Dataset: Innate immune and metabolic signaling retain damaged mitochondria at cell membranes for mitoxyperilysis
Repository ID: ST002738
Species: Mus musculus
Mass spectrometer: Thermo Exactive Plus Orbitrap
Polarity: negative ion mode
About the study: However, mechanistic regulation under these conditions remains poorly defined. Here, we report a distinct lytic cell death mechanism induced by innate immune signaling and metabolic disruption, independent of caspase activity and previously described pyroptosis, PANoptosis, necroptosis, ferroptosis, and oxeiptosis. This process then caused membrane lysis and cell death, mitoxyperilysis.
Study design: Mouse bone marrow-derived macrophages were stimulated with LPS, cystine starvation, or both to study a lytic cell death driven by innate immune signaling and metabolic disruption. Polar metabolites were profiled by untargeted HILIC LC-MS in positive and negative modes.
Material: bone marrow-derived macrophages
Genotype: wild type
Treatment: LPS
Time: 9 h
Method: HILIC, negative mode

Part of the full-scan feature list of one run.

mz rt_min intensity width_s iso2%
226.9499 9.46 5.5e4 29 -
128.9935 9.46 4.6e4 38 -
85.0407 9.50 8.1e4 22 -
838.5496 9.50 7.2e4 17 -
831.5050 9.50 6.6e4 19 -
125.9290 9.50 6.6e4 17 -
85.0514 9.50 5.2e4 14 -
324.1041 9.50 5.1e4 22 -
537.3191 9.54 1.9e5 12 -
85.0085 9.54 1.4e5 31 -
559.3045 9.54 6.9e4 7 -
79.9570 9.54 6.4e4 26 -
328.7564 9.54 5.7e4 26 -
189.1130 9.54 4.6e4 12 -
623.4180 9.54 4.3e4 17 -
111.0199 9.58 8.6e5 50 -
863.5702 9.58 7.3e5 26 13
535.3032 9.58 3.3e5 10 -
557.2891 9.58 3.1e5 10 -
152.8836 9.58 3.0e5 46 -
268.8005 9.58 2.5e5 41 -
150.8865 9.58 2.5e5 46 -
533.2876 9.58 2.4e5 12 -
119.9469 9.58 2.2e5 46 -
309.0912 9.58 1.9e5 19 -
288.1271 9.58 1.6e5 29 -
266.8035 9.58 1.3e5 41 -
208.8452 9.58 1.2e5 29 -
398.1042 9.58 1.2e5 51 -
849.5541 9.58 1.2e5 26 -
619.2904 9.58 8.9e4 41 -
272.7946 9.58 8.2e4 17 -
160.0403 9.58 7.5e4 12 -
254.0490 9.58 7.3e4 7 -
97.0658 9.58 6.3e4 12 -
438.1706 9.58 5.6e4 12 -
326.7595 9.58 5.3e4 38 -
379.1434 9.58 4.9e4 12 -
112.9880 9.58 4.7e4 14 -
194.9055 9.58 4.7e4 12 -
209.9632 9.58 4.5e4 14 -
305.0962 9.58 4.1e4 31 -
140.0353 9.58 3.9e4 22 -
807.5059 9.62 7.8e5 19 -
531.2720 9.62 2.7e5 14 -
134.0611 9.62 2.3e5 14 -
805.4902 9.62 1.6e5 12 -
821.5211 9.62 1.6e5 17 -
241.0718 9.62 1.3e5 19 -
169.8336 9.62 1.1e5 26 -
300.0392 9.62 1.1e5 17 -
351.1027 9.62 8.7e4 17 -
80.9649 9.62 4.2e4 26 -
180.0336 9.62 4.1e4 34 -
271.0407 9.62 3.9e4 53 -
511.3036 9.66 4.4e5 12 -
349.1058 9.66 2.1e5 19 -
133.0504 9.66 9.6e4 84 -
645.4513 9.66 9.4e4 17 -
277.1192 9.66 7.7e4 17 -
569.2445 9.66 6.8e4 14 -
86.0354 9.66 5.9e4 12 -
893.4958 9.66 5.1e4 19 -
339.1148 9.70 3.7e5 10 -
567.2476 9.70 1.8e5 12 -
245.0928 9.70 1.5e5 19 -
341.1119 9.70 1.3e5 10 -
208.0016 9.70 1.3e5 12 -
661.2981 9.70 1.3e5 12 -
281.2481 9.70 9.2e4 12 -
899.5327 9.70 8.1e4 19 -
398.2659 9.70 8.1e4 12 -
781.4908 9.70 7.3e4 14 -
128.9831 9.70 5.4e4 31 -
245.1028 9.70 5.3e4 24 -
529.2564 9.70 5.1e4 10 -
152.9958 9.70 5.0e4 12 -
783.5043 9.70 4.7e4 31 -
175.0975 9.70 4.1e4 17 -
188.0928 9.74 1.0e6 12 -
181.0003 9.74 5.7e5 31 -
507.2723 9.74 5.4e5 12 -
809.5220 9.74 2.7e5 19 -
71.0135 9.74 2.1e5 14 -
495.2721 9.74 1.8e5 17 -
315.0572 9.74 1.8e5 14 -
245.0963 9.74 1.6e5 12 -
71.0498 9.74 1.4e5 12 -
779.4752 9.74 9.0e4 14 -
113.0244 9.74 9.0e4 36 -
69.0341 9.74 7.4e4 10 -
274.1116 9.74 7.2e4 34 -
365.1638 9.74 6.6e4 14 -
141.9237 9.74 6.4e4 36 -
772.5170 9.74 6.4e4 60 -
129.0594 9.74 5.1e4 14 -
127.9977 9.74 4.3e4 24 -
832.5156 9.74 3.9e4 29 -
337.1225 9.78 9.4e5 12 -
392.1825 9.78 5.1e5 14 -
